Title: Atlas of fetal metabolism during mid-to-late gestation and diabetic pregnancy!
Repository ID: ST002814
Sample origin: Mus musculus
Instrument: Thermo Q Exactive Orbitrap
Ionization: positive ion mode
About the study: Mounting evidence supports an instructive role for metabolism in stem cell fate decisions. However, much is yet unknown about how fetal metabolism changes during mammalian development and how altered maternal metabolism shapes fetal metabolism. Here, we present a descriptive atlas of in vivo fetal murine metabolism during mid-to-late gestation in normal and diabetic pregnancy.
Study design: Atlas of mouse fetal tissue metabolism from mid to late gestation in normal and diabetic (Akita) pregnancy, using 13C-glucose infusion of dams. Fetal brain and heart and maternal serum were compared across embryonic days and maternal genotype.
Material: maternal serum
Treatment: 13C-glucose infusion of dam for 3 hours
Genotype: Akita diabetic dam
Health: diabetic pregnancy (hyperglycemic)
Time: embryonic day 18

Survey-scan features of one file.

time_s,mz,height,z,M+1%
409,440.983,5.2e4,-,-
409,246.096,4.9e4,-,-
409,185.103,4.9e4,-,-
409,222.058,4.8e4,-,-
409,244.128,4.1e4,-,-
409,244.117,3.9e4,-,-
409,236.072,3.4e4,-,-
412,332.094,3.4e5,1,18
412,212.061,2.9e5,-,-
412,306.147,2.7e5,-,-
412,239.123,2.6e5,-,-
412,308.090,1.9e5,-,-
412,212.105,1.9e5,-,-
412,311.123,1.8e5,-,-
412,198.042,1.2e5,-,-
412,212.103,1.1e5,-,-
412,216.086,1.1e5,-,-
412,240.117,1.1e5,-,-
412,179.054,1.1e5,-,-
412,392.120,9.1e4,-,-
412,402.158,7.6e4,-,-
412,252.143,5.3e4,-,-
412,305.082,5.2e4,-,-
412,135.066,4.8e4,-,-
412,100.076,4.2e4,-,-
412,266.122,4.1e4,-,-
412,228.122,4.0e4,-,-
415,120.083,3.5e5,-,-
415,121.062,3.2e5,-,-
415,176.091,3.2e5,-,-
415,429.169,2.1e5,-,-
415,308.113,1.9e5,1,35
415,161.091,1.6e5,-,-
415,208.063,1.5e5,-,-
415,358.196,1.4e5,-,-
415,212.136,7.5e4,-,-
415,314.134,7.0e4,-,-
415,102.082,5.9e4,-,-
415,212.078,4.9e4,-,-
415,348.068,4.4e4,-,-
418,156.084,3.9e5,-,-
418,120.049,3.1e5,-,-
418,120.053,2.4e5,-,-
418,294.117,2.4e5,1,22
418,247.139,1.9e5,-,-
418,188.102,1.7e5,-,-
418,120.058,1.2e5,-,-
418,300.137,1.1e5,-,-
418,735.231,1.1e5,1,43
418,263.073,9.9e4,-,-
418,360.148,7.7e4,-,-
418,225.067,7.1e4,-,-
418,504.170,6.4e4,-,-
418,102.066,6.2e4,-,-
418,290.133,5.2e4,-,-
418,281.029,3.4e4,-,-
421,156.049,2.7e5,-,-
421,502.143,2.2e5,-,-
421,120.047,2.0e5,-,-
421,219.133,2.0e5,-,-
421,324.148,1.7e5,-,-
421,82.052,1.6e5,-,-
421,230.121,1.5e5,-,-
421,367.163,1.3e5,-,-
421,178.058,1.2e5,-,-
421,212.174,1.1e5,-,-
421,212.010,1.0e5,-,-
421,203.102,9.8e4,-,-
421,407.094,9.0e4,-,-
421,245.112,8.2e4,-,-
421,110.084,5.9e4,-,-
424,405.067,3.1e5,-,-
424,391.100,3.0e5,1,33
424,132.024,2.6e5,-,-
424,397.120,2.5e5,1,20
424,487.179,8.2e4,-,-
424,493.200,6.9e4,-,-
424,112.087,6.7e4,-,-
424,491.186,6.7e4,-,-
424,111.068,6.4e4,-,-
424,392.164,6.0e4,-,-
424,207.065,5.8e4,-,-
424,106.086,5.6e4,-,-
424,875.430,4.8e4,-,-
424,81.044,4.3e4,-,-
424,403.140,4.3e4,-,-
427,488.176,3.6e5,1,40
427,132.105,3.5e5,-,-
427,343.152,3.3e5,-,-
427,494.196,3.2e5,1,25
427,156.102,2.6e5,-,-
427,231.097,2.4e5,-,-
427,206.062,2.1e5,-,-
427,383.114,1.8e5,-,-
427,156.090,1.5e5,-,-
427,389.134,1.4e5,-,-
427,244.078,1.3e5,-,-
427,132.047,1.0e5,-,-
427,225.046,9.5e4,-,-
427,306.060,8.9e4,-,-
427,208.069,8.8e4,-,-
427,390.104,7.7e4,-,-
427,250.098,6.6e4,-,-
427,168.096,6.5e4,-,-
427,407.073,6.5e4,-,-
427,500.216,5.9e4,-,-
430,86.060,2.7e5,-,-
430,133.062,2.7e5,-,-
430,114.055,2.3e5,-,-
430,304.149,1.6e5,-,-
430,287.089,1.5e5,-,-
430,283.040,1.1e5,-,-
430,312.127,1.0e5,-,-
430,228.097,1.0e5,-,-
430,233.112,8.4e4,-,-
430,289.095,7.8e4,-,-
430,233.149,7.0e4,-,-
430,189.086,6.4e4,-,-
433,156.129,4.0e5,1,14
433,495.107,3.4e5,-,-
433,523.045,3.1e5,-,-
433,276.137,2.7e5,-,-
433,273.127,2.7e5,-,-
433,398.031,2.2e5,-,-
433,229.128,1.1e5,-,-
433,103.123,9.7e4,-,-
433,328.185,7.9e4,-,-
436,263.145,3.3e5,-,-
436,773.074,2.9e5,-,-
436,84.044,2.5e5,-,-
436,314.144,2.3e5,-,-
436,90.078,2.1e5,-,-
436,263.122,1.3e5,-,-
436,91.052,1.2e5,-,-
436,458.165,1.1e5,-,-
436,464.185,8.5e4,-,-
436,72.056,8.2e4,-,-
436,279.147,7.7e4,-,-
436,257.079,6.6e4,-,-
436,340.082,6.1e4,-,-
436,232.091,5.9e4,-,-
436,301.141,5.5e4,-,-
439,114.066,3.1e5,-,-
439,90.032,2.5e5,-,-
439,126.006,2.0e5,-,-
439,715.124,2.0e5,-,-
439,626.078,1.9e5,-,-
439,90.058,1.7e5,-,-
439,90.065,1.4e5,-,-
439,468.107,1.2e5,-,-
439,593.120,1.0e5,-,-
439,159.076,8.7e4,-,-
439,131.081,7.0e4,-,-
439,93.089,6.7e4,-,-
442,376.049,2.3e5,-,-
442,501.063,1.3e5,-,-
442,253.031,1.2e5,-,-
442,343.163,9.2e4,-,-
442,127.020,6.2e4,-,-
445,130.033,4.0e5,-,-
445,132.097,3.8e5,-,-
445,148.031,3.7e5,-,-
445,130.065,3.0e5,-,-
445,147.102,3.0e5,-,-
445,130.010,2.9e5,-,-
445,85.048,1.7e5,-,-
445,150.105,1.4e5,-,-
445,150.037,1.3e5,-,-
445,102.074,1.2e5,-,-
445,167.048,1.0e5,-,-
445,386.144,9.1e4,-,-
445,177.123,9.0e4,-,-
445,132.016,7.6e4,-,-
445,85.029,5.7e4,-,-
445,90.061,4.5e4,-,-
448,296.154,3.9e5,-,-
448,189.123,3.9e5,-,-
448,522.118,3.2e5,1,31
448,171.076,2.8e5,-,-
448,225.122,2.4e5,-,-
448,90.046,2.1e5,-,-
448,647.132,1.7e5,-,-
448,217.129,1.6e5,-,-
448,86.051,1.6e5,-,-
448,103.078,1.2e5,-,-
448,772.145,1.2e5,-,-
451,150.080,3.8e5,-,-
451,147.085,3.6e5,-,-
451,148.085,3.2e5,-,-
451,358.162,3.0e5,-,-
451,295.112,2.9e5,-,-
451,130.067,2.3e5,-,-
451,130.055,2.0e5,-,-
451,130.044,2.0e5,-,-
451,135.066,1.8e5,-,-
451,297.158,1.5e5,-,-
451,272.090,1.4e5,-,-
451,762.241,1.3e5,1,51
451,543.172,1.2e5,-,-
451,131.047,1.1e5,-,-
